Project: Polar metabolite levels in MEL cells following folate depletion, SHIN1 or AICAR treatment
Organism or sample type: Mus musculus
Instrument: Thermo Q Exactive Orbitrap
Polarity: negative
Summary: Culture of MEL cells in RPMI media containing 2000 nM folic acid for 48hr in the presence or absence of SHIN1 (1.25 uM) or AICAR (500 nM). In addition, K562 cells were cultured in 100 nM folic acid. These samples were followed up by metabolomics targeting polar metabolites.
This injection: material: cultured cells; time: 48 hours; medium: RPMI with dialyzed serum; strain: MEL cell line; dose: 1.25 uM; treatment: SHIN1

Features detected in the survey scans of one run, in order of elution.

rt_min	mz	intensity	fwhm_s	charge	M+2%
9.38	111.009	5.4e5	41	-	-
9.38	373.039	5.2e5	9	1	-
9.38	153.028	3.7e5	11	-	-
9.38	361.022	3.5e5	16	-	-
9.38	175.012	2.4e5	14	-	-
9.38	175.086	2.2e5	11	-	-
9.38	174.962	2.0e5	14	-	-
9.38	393.048	2.0e5	16	-	-
9.38	344.062	1.8e5	25	-	-
9.38	95.025	1.7e5	9	-	-
9.38	253.002	1.6e5	18	-	-
9.38	116.007	1.4e5	14	-	-
9.38	83.014	1.2e5	50	-	-
9.41	278.998	8.7e5	18	-	-
9.41	358.046	7.9e5	16	-	-
9.41	190.035	7.4e5	14	-	-
9.41	134.045	7.3e5	14	-	-
9.41	118.051	6.2e5	14	-	-
9.41	201.021	5.3e5	16	-	-
9.41	384.018	5.3e5	14	-	-
9.41	197.006	4.5e5	14	-	-
9.41	127.003	4.1e5	14	-	-
9.41	278.002	2.3e5	16	-	-
9.41	849.116	2.1e5	11	-	-
9.41	391.032	2.0e5	11	-	-
9.41	215.004	1.7e5	9	-	-
9.41	132.043	1.6e5	9	-	-
9.41	170.046	1.5e5	23	-	-
9.41	140.035	1.1e5	14	-	-
9.41	266.088	9.9e4	25	-	-
9.45	70.030	7.4e5	9	-	-
9.45	370.022	5.6e5	11	-	-
9.45	114.015	4.3e5	9	-	-
9.45	332.062	3.7e5	34	-	-
9.45	292.067	3.5e5	16	-	-
9.45	114.015	3.2e5	11	-	-
9.45	318.063	2.3e5	9	-	-
9.45	383.010	2.3e5	14	-	-
9.45	466.010	1.6e5	9	-	-
9.49	187.001	6.9e5	16	-	-
9.49	114.024	6.5e5	16	-	-
9.49	114.023	6.3e5	14	-	-
9.49	231.062	3.8e5	11	-	-
9.49	283.057	2.6e5	11	-	-
9.49	114.052	1.6e5	16	-	-
9.49	263.981	1.5e5	11	-	-
9.49	113.987	1.5e5	11	-	-
9.49	356.976	1.5e5	11	-	-
9.49	114.027	1.3e5	11	-	-
9.53	113.012	8.1e5	14	-	-
9.53	98.025	6.8e5	14	-	-
9.53	85.017	6.1e5	14	-	-
9.53	186.015	6.0e5	16	-	-
9.53	245.971	5.2e5	14	-	-
9.53	185.990	3.4e5	11	-	-
9.53	115.016	3.1e5	14	-	-
9.53	581.997	2.7e5	11	1	-
9.53	225.984	2.6e5	14	-	-
9.53	186.021	2.5e5	11	-	-
9.53	337.089	2.5e5	21	-	-
9.53	188.056	2.4e5	11	-	-
9.53	144.030	2.3e5	9	-	-
9.53	330.027	2.0e5	14	-	-
9.53	597.975	1.9e5	14	-	-
9.53	241.961	1.7e5	11	-	-
9.53	410.972	1.7e5	14	-	-
9.53	154.012	1.4e5	11	-	-
9.53	812.988	1.3e5	14	-	-
9.53	115.999	1.1e5	14	-	-
9.53	191.996	9.6e4	9	-	-
9.53	163.996	9.4e4	14	-	-
9.53	126.019	8.7e4	11	-	-
9.53	112.004	7.0e4	18	-	-
9.57	139.999	4.2e5	18	-	-
9.57	603.992	3.9e5	14	-	-
9.57	124.040	7.7e4	9	-	-
9.60	201.999	4.7e5	16	-	-
9.60	121.029	1.3e5	87	-	-
9.60	171.030	8.0e4	11	-	-
9.60	364.015	6.7e4	9	-	-
9.64	378.031	6.7e5	18	1	-
9.64	243.014	4.4e5	14	-	-
9.64	475.047	1.3e5	7	-	-
9.64	144.015	9.1e4	9	-	-
9.68	355.040	4.7e5	9	-	-
9.68	111.020	2.7e5	11	-	-
9.68	366.031	2.6e5	11	-	-
9.68	378.067	1.8e5	34	-	-
9.68	332.026	1.6e5	9	-	-
9.68	237.124	1.6e5	66	-	-
9.68	396.042	1.2e5	7	-	-
9.68	287.040	1.0e5	14	-	-
9.68	91.022	8.1e4	21	-	-
9.68	72.009	7.6e4	9	-	-
9.68	118.014	7.0e4	14	-	-
9.72	248.058	8.4e5	9	-	-
9.72	108.042	4.8e5	11	-	-
9.72	316.067	4.7e5	18	-	-
9.72	245.030	3.6e5	14	-	-
9.72	235.045	2.6e5	16	-	-
